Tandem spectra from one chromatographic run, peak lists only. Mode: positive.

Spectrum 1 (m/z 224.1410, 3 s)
m/z 79.0546 | 8 / 93.0703 | 31 / 97.9704 | 9 / 101.9504 | 6 / 119.0507 | 5 / 121.0656 | 30 / 137.9615 | 3 / 138.9718 | 3 / 141.9354 | 2 / 141.9607 | 7 / 153.9116 | 4 / 165.0559 | 100 / 165.9128 | 7 / 166.0570 | 12 / 167.9119 | 10 / 182.9620 | 6 / 185.9016 | 3 / 190.9301 | 3.

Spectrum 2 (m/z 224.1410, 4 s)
m/z 58.0650 | 4 / 79.0556 | 11 / 93.0700 | 37 / 97.9696 | 9 / 101.9515 | 4 / 119.0504 | 4 / 121.0647 | 39 / 138.9730 | 5 / 141.9598 | 4 / 149.9063 | 3 / 153.9150 | 3 / 165.0555 | 100 / 165.9131 | 6 / 166.0600 | 12 / 167.9128 | 11 / 182.9618 | 6 / 185.9025 | 3 / 190.9341 | 3.

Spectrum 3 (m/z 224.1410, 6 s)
m/z 58.0646 | 5 / 79.0535 | 8 / 93.0704 | 32 / 94.0764 | 2 / 97.9701 | 6 / 119.0501 | 4 / 121.0663 | 29 / 137.9678 | 3 / 138.9710 | 4 / 141.9601 | 6 / 153.9106 | 3 / 165.0549 | 100 / 165.9106 | 4 / 166.0587 | 10 / 167.9126 | 8 / 168.9470 | 4 / 182.9612 | 2 / 185.9013 | 3.

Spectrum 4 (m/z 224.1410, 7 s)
m/z 60.0795 | 3 / 79.0558 | 6 / 91.0554 | 2 / 93.0699 | 32 / 97.9691 | 7 / 101.9505 | 3 / 119.0502 | 5 / 121.0656 | 27 / 137.9653 | 3 / 138.9723 | 6 / 141.9592 | 5 / 149.9056 | 3 / 153.9119 | 3 / 165.0549 | 100 / 166.0590 | 10 / 167.9121 | 8 / 182.9601 | 4 / 190.9331 | 2.

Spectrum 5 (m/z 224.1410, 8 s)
m/z 58.0649 | 3 / 60.0851 | 2 / 79.0549 | 5 / 91.0560 | 4 / 93.0710 | 26 / 97.9685 | 5 / 101.9496 | 4 / 119.0494 | 6 / 121.0658 | 24 / 141.9360 | 4 / 141.9576 | 6 / 153.9128 | 3 / 165.0559 | 100 / 165.9130 | 5 / 166.0591 | 10 / 167.9129 | 10 / 168.9482 | 2 / 185.9008 | 3.

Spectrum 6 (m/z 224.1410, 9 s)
m/z 79.0551 | 9 / 91.0538 | 3 / 93.0705 | 39 / 94.0732 | 4 / 97.9707 | 7 / 101.9505 | 5 / 119.0501 | 4 / 121.0658 | 27 / 122.0690 | 4 / 137.9643 | 3 / 138.9709 | 4 / 141.9358 | 3 / 141.9609 | 4 / 165.0553 | 100 / 165.9139 | 6 / 166.0595 | 11 / 167.9128 | 11 / 182.9612 | 4.

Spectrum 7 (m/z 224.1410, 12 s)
m/z 60.0808 | 2 / 79.0557 | 5 / 93.0707 | 36 / 94.0715 | 3 / 97.9685 | 12 / 101.9516 | 5 / 113.9620 | 2 / 121.0651 | 30 / 141.9591 | 3 / 153.9108 | 3 / 165.0555 | 100 / 165.9128 | 4 / 166.0588 | 9 / 167.9133 | 9 / 168.9498 | 2 / 169.9077 | 2 / 182.9619 | 3 / 185.9029 | 4.

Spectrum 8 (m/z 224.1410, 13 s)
m/z 58.0655 | 5 / 60.0821 | 3 / 79.0546 | 10 / 91.0532 | 2 / 93.0698 | 35 / 97.9691 | 8 / 101.9501 | 3 / 119.0496 | 4 / 121.0649 | 25 / 122.0679 | 3 / 141.9600 | 6 / 153.9136 | 5 / 165.0551 | 100 / 166.0593 | 11 / 167.0617 | 2 / 167.9133 | 7 / 168.9503 | 3 / 185.9006 | 3.

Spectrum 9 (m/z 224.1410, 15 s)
m/z 58.0652 | 3 / 60.0813 | 3 / 79.0546 | 5 / 93.0703 | 25 / 97.9691 | 6 / 101.9500 | 5 / 119.0501 | 5 / 121.0647 | 23 / 122.0677 | 3 / 138.9716 | 4 / 141.9576 | 5 / 153.9146 | 3 / 165.0546 | 100 / 165.9121 | 6 / 166.0570 | 9 / 167.9133 | 10 / 168.9468 | 3 / 182.9616 | 2.

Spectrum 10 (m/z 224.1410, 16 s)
m/z 58.0649 | 4 / 79.0555 | 10 / 93.0706 | 29 / 97.9696 | 9 / 101.9512 | 6 / 113.9662 | 3 / 119.0497 | 3 / 121.0650 | 32 / 122.0658 | 3 / 137.9654 | 4 / 141.9592 | 6 / 165.0550 | 100 / 165.9119 | 4 / 166.0581 | 10 / 167.9118 | 9 / 182.9657 | 3 / 185.9017 | 3 / 190.9336 | 3.

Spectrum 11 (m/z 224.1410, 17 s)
m/z 60.0811 | 4 / 79.0548 | 6 / 91.0542 | 4 / 93.0703 | 25 / 94.0737 | 3 / 97.9691 | 10 / 101.9487 | 3 / 119.0504 | 4 / 121.0654 | 31 / 137.9657 | 3 / 138.9699 | 3 / 141.9588 | 3 / 165.0555 | 100 / 165.9127 | 5 / 166.0589 | 8 / 167.9112 | 8 / 169.9024 | 3 / 182.9563 | 5.

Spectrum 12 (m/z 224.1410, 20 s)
m/z 60.0805 | 4 / 79.0562 | 6 / 93.0710 | 28 / 97.9699 | 8 / 101.9513 | 8 / 113.9660 | 3 / 119.0497 | 6 / 121.0658 | 31 / 137.9667 | 3 / 141.9330 | 3 / 141.9574 | 6 / 149.9045 | 3 / 165.0555 | 100 / 165.9137 | 3 / 166.0578 | 8 / 167.9133 | 9 / 168.9498 | 3 / 182.9625 | 5.

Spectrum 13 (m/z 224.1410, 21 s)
m/z 79.0544 | 6 / 93.0701 | 30 / 94.0725 | 6 / 97.9703 | 9 / 101.9509 | 5 / 119.0489 | 6 / 121.0654 | 31 / 138.9672 | 4 / 140.9561 | 4 / 141.9595 | 5 / 153.9127 | 4 / 165.0560 | 100 / 165.9129 | 4 / 166.0596 | 11 / 166.9563 | 4 / 167.9110 | 7 / 168.9507 | 6 / 185.9043 | 6.

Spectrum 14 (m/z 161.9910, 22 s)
m/z 82.0144 | 100 / 83.0150 | 16 / 84.0131 | 11 / 100.0260 | 5 / 124.9572 | 4.

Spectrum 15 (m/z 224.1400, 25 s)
m/z 58.0644 | 3 / 79.0545 | 5 / 93.0703 | 34 / 94.0748 | 3 / 119.0496 | 4 / 120.0550 | 3 / 121.0663 | 27 / 122.0679 | 3 / 165.0561 | 100 / 166.0594 | 9 / 167.0649 | 3 / 182.9022 | 3.

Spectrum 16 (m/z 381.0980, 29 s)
m/z 201.0176 | 77 / 203.0525 | 17 / 219.0272 | 100.

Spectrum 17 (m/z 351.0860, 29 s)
m/z 81.0356 | 8 / 85.0287 | 9 / 111.0443 | 11 / 128.0706 | 9 / 130.0882 | 8 / 174.0447 | 8 / 174.0765 | 38 / 194.0796 | 11 / 203.0427 | 9 / 208.0605 | 57 / 238.0722 | 20 / 256.0811 | 21 / 269.1131 | 100 / 270.1177 | 12 / 281.1126 | 10 / 299.1258 | 13 / 317.1343 | 81 / 335.1408 | 12.

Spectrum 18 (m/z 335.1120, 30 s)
m/z 112.0762 | 8 / 114.0552 | 8 / 114.0915 | 10 / 158.0818 | 55 / 175.1083 | 12 / 194.0820 | 9 / 208.0609 | 45 / 221.1291 | 7 / 226.0715 | 7 / 238.0711 | 22 / 253.1187 | 100 / 254.1211 | 12 / 256.0822 | 23 / 265.1185 | 12 / 283.1291 | 16 / 301.1397 | 95 / 302.1428 | 14 / 319.1503 | 20.

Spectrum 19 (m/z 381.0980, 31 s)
m/z 201.0164 | 70 / 219.0272 | 100.

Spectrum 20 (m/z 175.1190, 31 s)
m/z 84.0450 | 31 / 129.1031 | 23 / 130.0509 | 16 / 130.0872 | 4 / 158.0822 | 100 / 158.1187 | 4 / 159.0854 | 9.

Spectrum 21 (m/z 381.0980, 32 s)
m/z 201.0163 | 99 / 219.0271 | 100 / 221.0248 | 20.

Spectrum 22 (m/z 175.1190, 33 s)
m/z 84.0449 | 31 / 107.0015 | 2 / 112.0761 | 3 / 129.1028 | 25 / 130.0509 | 16 / 130.0868 | 4 / 130.1063 | 2 / 158.0822 | 100 / 159.0849 | 10.

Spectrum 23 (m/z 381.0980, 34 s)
m/z 201.0158 | 87 / 219.0269 | 100 / 247.0402 | 20 / 288.9832 | 25.

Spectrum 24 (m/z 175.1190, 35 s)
m/z 84.0449 | 33 / 97.9960 | 4 / 107.0004 | 9 / 112.0770 | 7 / 116.0059 | 8 / 129.1026 | 25 / 130.0508 | 15 / 130.0866 | 4 / 130.1064 | 2 / 134.9570 | 2 / 158.0818 | 100 / 159.0842 | 10.

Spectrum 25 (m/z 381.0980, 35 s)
m/z 129.0478 | 21 / 150.9534 | 35 / 187.0206 | 21 / 191.0429 | 25 / 201.0175 | 83 / 218.9601 | 23 / 219.0267 | 100 / 221.0240 | 19 / 246.9956 | 21 / 247.0366 | 41 / 260.9814 | 22 / 265.0481 | 20 / 270.9741 | 66 / 287.0668 | 24 / 288.9812 | 62 / 305.9977 | 30 / 306.9841 | 28 / 307.0026 | 27.

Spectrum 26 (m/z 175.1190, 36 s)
m/z 70.0655 | 4 / 84.0451 | 30 / 85.0291 | 2 / 86.0048 | 2 / 97.9941 | 10 / 107.0007 | 13 / 112.0766 | 7 / 116.0068 | 11 / 129.1029 | 22 / 130.0508 | 16 / 130.0863 | 4 / 130.1082 | 2 / 134.9547 | 3 / 137.0026 | 4 / 158.0818 | 100 / 159.0851 | 10.

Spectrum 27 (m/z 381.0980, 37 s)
m/z 150.9538 | 71 / 191.9549 | 65 / 197.0346 | 38 / 201.0203 | 100 / 218.9671 | 50 / 219.0266 | 89 / 226.9826 | 53 / 233.9861 | 26 / 242.9307 | 28 / 247.0415 | 54 / 252.8281 | 57 / 270.9750 | 96 / 277.9139 | 28 / 287.0689 | 38 / 288.9859 | 79 / 291.0185 | 30 / 306.9931 | 69 / 307.0671 | 25.

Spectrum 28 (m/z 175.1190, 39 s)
m/z 67.9926 | 2 / 79.0238 | 3 / 84.0457 | 31 / 86.0050 | 3 / 97.9950 | 15 / 102.0545 | 3 / 107.0010 | 28 / 107.9981 | 4 / 112.0762 | 3 / 116.0064 | 32 / 129.1030 | 24 / 130.0496 | 17 / 130.0871 | 7 / 134.9574 | 9 / 137.0033 | 4 / 138.0007 | 4 / 158.0820 | 100 / 159.0849 | 10.

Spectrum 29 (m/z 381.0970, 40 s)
m/z 97.0301 | 8 / 150.9530 | 81 / 191.9545 | 53 / 192.9574 | 8 / 218.9689 | 14 / 219.0231 | 10 / 226.9821 | 55 / 242.9781 | 10 / 244.9898 | 14 / 248.9919 | 13 / 252.8272 | 23 / 265.0469 | 12 / 270.9737 | 100 / 272.0620 | 9 / 288.9827 | 69 / 298.8368 | 16 / 302.9605 | 9 / 306.9937 | 90.

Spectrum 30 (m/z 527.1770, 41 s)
m/z 259.0193 | 10 / 276.9962 | 28 / 277.0356 | 8 / 295.0459 | 32 / 307.0080 | 9 / 337.0447 | 11 / 349.0711 | 8 / 353.0527 | 64 / 354.0548 | 16 / 355.0559 | 12 / 365.1059 | 100 / 366.1123 | 11 / 396.0359 | 8 / 397.0468 | 21 / 415.0597 | 10 / 433.0685 | 17 / 433.0863 | 9 / 451.0835 | 35.

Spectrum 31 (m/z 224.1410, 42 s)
m/z 58.0662 | 3 / 60.0804 | 3 / 79.0549 | 8 / 84.0811 | 5 / 91.0545 | 4 / 93.0703 | 30 / 94.0733 | 3 / 97.0297 | 3 / 119.0501 | 4 / 121.0652 | 28 / 146.9966 | 5 / 148.9570 | 6 / 164.0744 | 5 / 165.0556 | 100 / 166.0575 | 8.

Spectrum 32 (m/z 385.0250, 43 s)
m/z 149.9438 | 10 / 150.9524 | 24 / 213.0423 | 17 / 213.0549 | 100 / 214.0613 | 13 / 226.9823 | 49 / 232.0816 | 12 / 243.9897 | 10 / 262.9863 | 11 / 270.9708 | 29 / 270.9817 | 14 / 288.9846 | 21 / 299.0560 | 11 / 306.9916 | 31 / 307.0903 | 11 / 342.0972 | 28 / 342.1311 | 23 / 369.1463 | 30.

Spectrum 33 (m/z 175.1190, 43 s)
m/z 84.0450 | 32 / 129.1031 | 24 / 130.0507 | 16 / 130.0871 | 4 / 130.1058 | 2 / 158.0821 | 100 / 158.1187 | 5 / 159.0850 | 9.

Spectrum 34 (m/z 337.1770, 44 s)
m/z 114.0919 | 10 / 158.0820 | 64 / 175.1086 | 11 / 185.0933 | 7 / 194.0816 | 10 / 208.0608 | 55 / 209.0639 | 7 / 221.1290 | 7 / 226.0715 | 7 / 238.0713 | 26 / 253.1186 | 86 / 254.1216 | 13 / 256.0823 | 24 / 265.1194 | 10 / 283.1293 | 15 / 301.1397 | 100 / 302.1431 | 16 / 319.1512 | 16.

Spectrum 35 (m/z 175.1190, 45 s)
m/z 84.0450 | 33 / 97.9946 | 2 / 107.0010 | 4 / 116.0066 | 4 / 129.1032 | 21 / 130.0511 | 15 / 130.0861 | 5 / 158.0822 | 100 / 159.0853 | 9.

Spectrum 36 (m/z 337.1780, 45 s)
m/z 114.0928 | 8 / 158.0820 | 60 / 175.1089 | 10 / 185.0933 | 8 / 194.0815 | 10 / 208.0606 | 52 / 209.0657 | 6 / 221.1284 | 8 / 226.0722 | 10 / 238.0704 | 24 / 253.1183 | 92 / 254.1210 | 15 / 256.0814 | 25 / 265.1198 | 10 / 283.1281 | 15 / 301.1393 | 100 / 302.1403 | 19 / 319.1507 | 16.

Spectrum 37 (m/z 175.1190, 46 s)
m/z 84.0448 | 33 / 85.0484 | 2 / 97.9965 | 4 / 102.0544 | 2 / 107.0002 | 5 / 111.0898 | 3 / 112.0763 | 3 / 116.0058 | 8 / 129.1025 | 26 / 130.0507 | 16 / 130.0868 | 9 / 134.9574 | 4 / 158.0820 | 100 / 159.0853 | 9.

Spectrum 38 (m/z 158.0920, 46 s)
m/z 72.0456 | 11 / 76.9995 | 16 / 79.0223 | 9 / 84.0448 | 12 / 85.0286 | 37 / 86.0038 | 21 / 97.9687 | 23 / 97.9945 | 38 / 102.0564 | 8 / 107.0003 | 100 / 107.9970 | 10 / 108.9954 | 10 / 112.0764 | 13 / 116.0058 | 76 / 116.0719 | 9 / 130.0490 | 18 / 130.0649 | 14 / 130.0870 | 60.

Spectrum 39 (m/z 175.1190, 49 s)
m/z 76.9965 | 2 / 84.0447 | 33 / 85.0298 | 3 / 96.9604 | 2 / 97.9957 | 4 / 107.0005 | 14 / 116.0055 | 17 / 117.9360 | 2 / 129.1033 | 23 / 130.0506 | 18 / 130.0865 | 5 / 130.1026 | 3 / 134.9587 | 5 / 137.0038 | 3 / 149.0265 | 3 / 158.0818 | 100 / 159.0854 | 8.

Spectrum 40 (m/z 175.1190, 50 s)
m/z 79.0197 | 3 / 84.0455 | 33 / 85.0287 | 4 / 96.9608 | 5 / 97.9959 | 12 / 102.0574 | 3 / 106.9998 | 22 / 112.0774 | 4 / 116.0064 | 22 / 117.9373 | 3 / 129.1030 | 27 / 130.0512 | 15 / 130.0855 | 11 / 130.1029 | 2 / 134.9561 | 14 / 136.9995 | 3 / 158.0821 | 100 / 159.0842 | 11.

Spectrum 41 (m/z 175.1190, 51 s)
m/z 84.0447 | 31 / 96.9614 | 7 / 97.9957 | 12 / 107.0007 | 26 / 116.0067 | 18 / 117.0049 | 7 / 117.9351 | 5 / 129.1026 | 26 / 130.0511 | 15 / 130.0859 | 9 / 130.1241 | 4 / 133.9501 | 4 / 134.9562 | 13 / 137.0031 | 7 / 147.0456 | 7 / 158.0821 | 100 / 158.9587 | 6 / 159.0840 | 10.

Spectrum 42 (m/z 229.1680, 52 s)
m/z 60.0813 | 5 / 70.0640 | 8 / 102.9359 | 5 / 112.0790 | 11 / 124.0760 | 6 / 136.9316 | 5 / 142.0869 | 61 / 144.9439 | 6 / 150.9525 | 100 / 151.9544 | 7 / 152.9516 | 8 / 158.0818 | 29 / 169.9092 | 20 / 170.0830 | 18 / 171.9447 | 6 / 180.9447 | 10 / 191.9544 | 5 / 210.9556 | 12.

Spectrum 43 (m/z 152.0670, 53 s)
m/z 70.9423 | 3 / 70.9584 | 4 / 72.9377 | 48 / 110.0346 | 7 / 111.9678 | 5 / 113.9644 | 100 / 114.9491 | 3 / 114.9659 | 3 / 125.0251 | 5 / 135.0309 | 24 / 135.9294 | 2 / 136.0138 | 2 / 136.0769 | 5 / 137.0243 | 13.

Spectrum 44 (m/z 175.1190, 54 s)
m/z 76.9984 | 5 / 84.0448 | 34 / 85.0285 | 7 / 96.9605 | 10 / 97.9943 | 17 / 107.0008 | 40 / 116.0048 | 31 / 117.0029 | 6 / 117.9361 | 8 / 119.0518 | 7 / 129.1031 | 27 / 130.0507 | 17 / 130.0863 | 32 / 130.1080 | 7 / 134.9569 | 22 / 136.9999 | 9 / 147.0453 | 21 / 158.0809 | 100.

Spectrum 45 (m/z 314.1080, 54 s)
m/z 97.0289 | 29 / 136.0627 | 100 / 137.0645 | 8 / 143.0172 | 5 / 161.0272 | 2 / 164.0580 | 5 / 178.0728 | 3 / 248.0794 | 3 / 250.0926 | 2 / 278.0694 | 2 / 296.0810 | 8.

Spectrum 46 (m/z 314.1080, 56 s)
m/z 97.0292 | 35 / 98.0324 | 2 / 136.0627 | 100 / 136.0959 | 2 / 137.0644 | 7 / 143.0170 | 4 / 161.0279 | 2 / 164.0578 | 5 / 178.0735 | 4 / 179.0382 | 3 / 248.0783 | 2 / 250.0925 | 2 / 296.0817 | 8.

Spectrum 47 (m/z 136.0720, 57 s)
m/z 67.0282 | 8 / 80.9458 | 13 / 86.0045 | 33 / 94.0418 | 11 / 96.9615 | 18 / 98.9622 | 100 / 98.9827 | 39 / 98.9919 | 7 / 107.0019 | 22 / 110.0615 | 9 / 111.0429 | 20 / 116.0072 | 33 / 119.0359 | 45 / 119.0512 | 7 / 121.0287 | 8 / 121.9698 | 14 / 122.0347 | 15 / 123.9892 | 20.

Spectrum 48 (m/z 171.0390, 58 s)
m/z 71.9289 | 11 / 72.9372 | 10 / 84.0436 | 12 / 89.9401 | 74 / 96.9617 | 100 / 97.9621 | 8 / 107.0130 | 9 / 109.0299 | 24 / 112.9564 | 88 / 113.9601 | 10 / 125.0222 | 10 / 127.0401 | 25 / 128.9513 | 65 / 129.1025 | 11 / 129.9520 | 10 / 130.9666 | 89 / 153.0177 | 49 / 158.0814 | 47.

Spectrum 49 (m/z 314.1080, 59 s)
m/z 97.0290 | 34 / 136.0625 | 100 / 137.0638 | 6 / 143.0168 | 3 / 150.9522 | 5 / 153.0195 | 16 / 161.0271 | 3 / 164.0573 | 4 / 165.0197 | 10 / 178.0710 | 4 / 179.0374 | 4 / 218.9773 | 2 / 233.0469 | 4 / 248.0797 | 2 / 250.0907 | 3 / 277.0308 | 3 / 278.0716 | 3 / 296.0793 | 8.

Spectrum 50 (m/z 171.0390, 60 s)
m/z 71.9297 | 13 / 84.0436 | 12 / 89.9411 | 76 / 96.9614 | 100 / 97.9617 | 8 / 107.0135 | 16 / 109.0293 | 36 / 112.9567 | 86 / 113.9616 | 12 / 125.0244 | 14 / 127.0400 | 30 / 128.9511 | 62 / 129.1033 | 9 / 129.9526 | 12 / 130.0512 | 9 / 130.9675 | 72 / 153.0192 | 53 / 158.0814 | 48.

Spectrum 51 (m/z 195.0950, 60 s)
m/z 72.9390 | 7 / 79.0215 | 6 / 110.0707 | 9 / 113.9402 | 3 / 113.9638 | 22 / 114.9482 | 7 / 115.9384 | 13 / 118.9260 | 42 / 133.9481 | 45 / 134.9566 | 32 / 135.0436 | 12 / 135.9439 | 3 / 136.9337 | 18 / 138.0673 | 100 / 139.0697 | 10 / 153.0191 | 4 / 154.9662 | 3 / 155.9787 | 4.

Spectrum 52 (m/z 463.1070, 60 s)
m/z 139.0399 | 100 / 153.0180 | 9 / 177.0201 | 20 / 219.0279 | 8 / 315.0498 | 56 / 316.0546 | 9 / 355.0446 | 17 / 357.0588 | 15 / 371.0778 | 11 / 383.0775 | 8 / 385.0541 | 8 / 399.0749 | 19 / 409.0553 | 8 / 417.0811 | 95 / 418.0868 | 18 / 427.0648 | 16 / 445.0751 | 54 / 446.0785 | 13.

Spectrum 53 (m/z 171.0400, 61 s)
m/z 71.9294 | 10 / 72.9373 | 9 / 81.0341 | 19 / 84.0454 | 12 / 89.9404 | 76 / 96.9614 | 76 / 107.0139 | 27 / 109.0297 | 55 / 112.9566 | 80 / 113.9659 | 8 / 125.0238 | 36 / 127.0402 | 58 / 128.9506 | 52 / 130.0514 | 9 / 130.9673 | 71 / 153.0188 | 100 / 154.0213 | 11 / 158.0813 | 38.

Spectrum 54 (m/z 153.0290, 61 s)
m/z 70.9410 | 5 / 70.9596 | 3 / 72.9369 | 53 / 73.9360 | 2 / 79.0184 | 17 / 97.0286 | 6 / 97.9963 | 2 / 107.0147 | 6 / 111.9682 | 5 / 113.9641 | 100 / 114.9493 | 2 / 114.9659 | 6 / 115.9621 | 2 / 116.0053 | 3 / 125.0236 | 47 / 126.0285 | 3 / 135.0291 | 3 / 137.0257 | 3.

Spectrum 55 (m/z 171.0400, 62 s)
m/z 71.9283 | 12 / 81.0320 | 8 / 84.0450 | 10 / 89.9403 | 73 / 96.9613 | 100 / 97.9645 | 9 / 107.0134 | 16 / 109.0281 | 34 / 111.9873 | 6 / 112.9566 | 98 / 113.9645 | 13 / 125.0243 | 21 / 127.0395 | 38 / 128.9515 | 52 / 129.9548 | 6 / 130.9669 | 90 / 153.0182 | 75 / 158.0810 | 36.

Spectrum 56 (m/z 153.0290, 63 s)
m/z 70.9417 | 3 / 70.9582 | 3 / 72.9375 | 46 / 79.0192 | 9 / 107.0119 | 4 / 111.9703 | 4 / 113.9642 | 100 / 114.9648 | 3 / 115.9648 | 3 / 125.0246 | 22 / 135.0325 | 3 / 136.0156 | 3.

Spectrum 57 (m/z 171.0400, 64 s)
m/z 72.9354 | 6 / 81.0336 | 14 / 84.0447 | 8 / 89.9408 | 47 / 96.9615 | 54 / 97.9652 | 6 / 107.0128 | 32 / 109.0286 | 52 / 112.9566 | 46 / 113.9622 | 11 / 125.0242 | 20 / 127.0397 | 45 / 128.9511 | 39 / 130.9670 | 53 / 135.0091 | 7 / 153.0188 | 100 / 154.0203 | 9 / 158.0815 | 25.

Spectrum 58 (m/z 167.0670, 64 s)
m/z 81.0345 | 6 / 84.9603 | 3 / 96.9613 | 45 / 107.0134 | 10 / 109.0286 | 25 / 124.0513 | 100 / 124.9575 | 5 / 125.0242 | 14 / 125.0538 | 8 / 126.9564 | 4 / 127.0398 | 23 / 128.9516 | 39 / 132.9408 | 3 / 135.0098 | 4 / 149.0460 | 4 / 150.0296 | 21 / 151.0305 | 3 / 153.0186 | 39.

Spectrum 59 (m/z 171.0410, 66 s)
m/z 72.9374 | 6 / 81.0336 | 11 / 89.9400 | 42 / 96.9617 | 53 / 97.9624 | 6 / 107.0127 | 18 / 109.0288 | 52 / 112.9571 | 57 / 113.9627 | 6 / 125.0239 | 28 / 127.0393 | 46 / 128.9523 | 35 / 129.1026 | 6 / 130.9672 | 59 / 135.0076 | 9 / 153.0190 | 100 / 154.0217 | 10 / 158.0829 | 17.

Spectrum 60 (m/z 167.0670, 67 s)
m/z 79.0220 | 4 / 81.0337 | 6 / 84.9597 | 7 / 94.9657 | 5 / 96.9613 | 100 / 97.9627 | 4 / 107.0131 | 10 / 109.0299 | 26 / 113.9649 | 6 / 124.0508 | 21 / 124.9567 | 14 / 125.0243 | 12 / 126.9553 | 11 / 127.0395 | 25 / 128.9514 | 85 / 129.9560 | 5 / 150.9527 | 5 / 153.0196 | 63.

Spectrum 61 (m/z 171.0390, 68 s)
m/z 71.9285 | 9 / 81.0328 | 8 / 89.9405 | 80 / 96.9616 | 74 / 97.9632 | 11 / 107.0143 | 17 / 109.0296 | 29 / 112.9560 | 90 / 113.9629 | 11 / 125.0232 | 19 / 127.0391 | 26 / 128.9506 | 64 / 129.1028 | 9 / 129.9554 | 9 / 130.9672 | 100 / 153.0195 | 70 / 154.0172 | 9 / 158.0815 | 19.

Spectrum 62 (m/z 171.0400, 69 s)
m/z 71.9294 | 10 / 72.9354 | 10 / 89.9406 | 66 / 96.9612 | 73 / 107.0125 | 7 / 109.0288 | 15 / 112.9561 | 77 / 113.9636 | 13 / 125.0236 | 12 / 127.0402 | 12 / 128.9512 | 51 / 129.9520 | 9 / 130.0845 | 6 / 130.9662 | 89 / 153.0190 | 100 / 154.0220 | 11 / 158.0815 | 23 / 171.0439 | 11.

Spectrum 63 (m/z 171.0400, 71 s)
m/z 71.9299 | 5 / 84.0445 | 9 / 89.9405 | 58 / 96.9614 | 49 / 97.9638 | 8 / 107.0145 | 6 / 109.0302 | 6 / 112.9563 | 57 / 113.9596 | 7 / 125.0248 | 7 / 127.0416 | 5 / 128.9512 | 33 / 130.0512 | 5 / 130.0844 | 8 / 130.9676 | 56 / 153.0193 | 100 / 154.0233 | 9 / 158.0825 | 14.

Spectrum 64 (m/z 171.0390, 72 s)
m/z 71.9293 | 9 / 72.9366 | 12 / 84.0447 | 17 / 89.0722 | 10 / 89.9405 | 92 / 96.9616 | 90 / 109.0318 | 10 / 112.9564 | 100 / 113.9636 | 14 / 127.0395 | 6 / 128.9510 | 61 / 129.1028 | 8 / 129.9539 | 15 / 130.9670 | 87 / 131.9690 | 6 / 153.0185 | 96 / 154.0223 | 7 / 158.0817 | 41.

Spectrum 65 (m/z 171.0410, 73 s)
m/z 71.9293 | 13 / 72.9367 | 6 / 81.0326 | 7 / 84.0463 | 16 / 89.9402 | 77 / 96.9612 | 79 / 97.9640 | 7 / 109.0289 | 21 / 112.9561 | 100 / 113.9626 | 8 / 127.0415 | 10 / 128.9518 | 50 / 129.1025 | 12 / 130.0507 | 7 / 130.9672 | 92 / 153.0187 | 36 / 158.0820 | 46 / 171.0424 | 8.

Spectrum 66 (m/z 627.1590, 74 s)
m/z 139.0397 | 100 / 140.0425 | 7 / 151.0397 | 3 / 163.0404 | 5 / 181.0503 | 3 / 395.0750 | 3 / 407.0747 | 3 / 413.0859 | 7 / 423.0696 | 10 / 424.0774 | 3 / 441.0806 | 7 / 453.0789 | 2 / 465.0793 | 6 / 573.1015 | 12 / 574.1013 | 4 / 591.1120 | 12 / 592.1142 | 5 / 609.1219 | 3.

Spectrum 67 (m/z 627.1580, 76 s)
m/z 139.0398 | 100 / 140.0427 | 9 / 151.0401 | 5 / 163.0395 | 8 / 395.0759 | 4 / 407.0746 | 4 / 413.0881 | 8 / 423.0712 | 15 / 424.0739 | 4 / 441.0844 | 11 / 465.0779 | 5 / 466.0926 | 4 / 555.0923 | 4 / 573.1027 | 12 / 574.1111 | 4 / 591.1144 | 15 / 592.1182 | 6 / 609.1234 | 5.

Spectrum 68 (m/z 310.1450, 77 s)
m/z 97.0289 | 6 / 120.0804 | 36 / 121.0844 | 4 / 127.0405 | 10 / 132.0814 | 23 / 143.0578 | 5 / 161.0674 | 9 / 165.0199 | 7 / 166.0871 | 41 / 178.0878 | 21 / 228.1008 | 4 / 230.9169 | 9 / 244.0972 | 16 / 246.1141 | 20 / 264.1235 | 72 / 265.1246 | 10 / 292.1183 | 100 / 293.1214 | 20.

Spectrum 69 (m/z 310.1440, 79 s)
m/z 85.0281 | 7 / 97.0297 | 10 / 120.0815 | 29 / 127.0396 | 8 / 132.0821 | 23 / 143.0578 | 9 / 161.0672 | 10 / 166.0857 | 38 / 178.0864 | 22 / 230.9187 | 8 / 244.0976 | 20 / 246.1125 | 20 / 264.1237 | 72 / 265.1264 | 12 / 282.1303 | 6 / 292.1172 | 100 / 293.1197 | 16 / 293.1340 | 6.

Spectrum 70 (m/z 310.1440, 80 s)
m/z 97.0291 | 13 / 120.0821 | 29 / 127.0382 | 11 / 132.0817 | 19 / 139.0381 | 7 / 143.0593 | 12 / 149.0233 | 9 / 161.0713 | 8 / 166.0867 | 31 / 178.0857 | 19 / 195.0850 | 10 / 230.9189 | 13 / 244.0958 | 15 / 246.1114 | 13 / 264.1227 | 66 / 265.1233 | 8 / 292.1186 | 100 / 293.1208 | 20.

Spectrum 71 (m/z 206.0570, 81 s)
m/z 79.0195 | 7 / 84.9600 | 20 / 126.9481 | 12 / 134.9199 | 26 / 147.0444 | 7 / 149.0599 | 26 / 149.9430 | 31 / 160.0393 | 100 / 161.0569 | 19 / 164.0667 | 8 / 164.1074 | 32 / 165.0128 | 7 / 167.9525 | 42 / 168.9192 | 13 / 178.0500 | 18 / 188.0350 | 53 / 189.0403 | 12 / 191.0315 | 8.

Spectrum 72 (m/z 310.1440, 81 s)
m/z 97.0300 | 9 / 120.0822 | 30 / 127.0404 | 9 / 132.0813 | 20 / 139.0386 | 10 / 143.0579 | 9 / 154.0884 | 13 / 156.0885 | 8 / 161.0659 | 13 / 166.0863 | 45 / 178.0849 | 12 / 230.9184 | 11 / 244.0987 | 13 / 246.1153 | 18 / 264.1229 | 77 / 265.1258 | 8 / 292.1177 | 100 / 293.1180 | 22.

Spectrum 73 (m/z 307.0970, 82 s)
m/z 97.0284 | 9 / 120.0807 | 14 / 132.0798 | 9 / 138.0564 | 12 / 139.0396 | 100 / 151.0412 | 9 / 163.0376 | 21 / 166.0860 | 25 / 178.0888 | 8 / 181.0517 | 11 / 198.0919 | 8 / 230.9169 | 32 / 245.0869 | 7 / 246.1107 | 9 / 249.8745 | 12 / 264.1236 | 37 / 292.1177 | 64 / 307.0995 | 13.

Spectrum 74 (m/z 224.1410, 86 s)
m/z 58.0665 | 3 / 79.0553 | 8 / 91.0537 | 3 / 93.0706 | 31 / 97.9699 | 14 / 119.0507 | 6 / 120.0521 | 3 / 121.0651 | 29 / 122.0678 | 3 / 137.9642 | 3 / 141.9357 | 3 / 141.9594 | 6 / 154.9822 | 3 / 165.0547 | 100 / 165.9130 | 3 / 166.0587 | 14 / 182.9478 | 3 / 208.1142 | 3.

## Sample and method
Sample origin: Camellia sinensis
Study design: Interlaboratory comparison of untargeted mass spectrometry data on green tea samples. Tea samples were each analysed in triplicate to assess sources of variability between labs and instruments.
This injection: material: green tea
Title: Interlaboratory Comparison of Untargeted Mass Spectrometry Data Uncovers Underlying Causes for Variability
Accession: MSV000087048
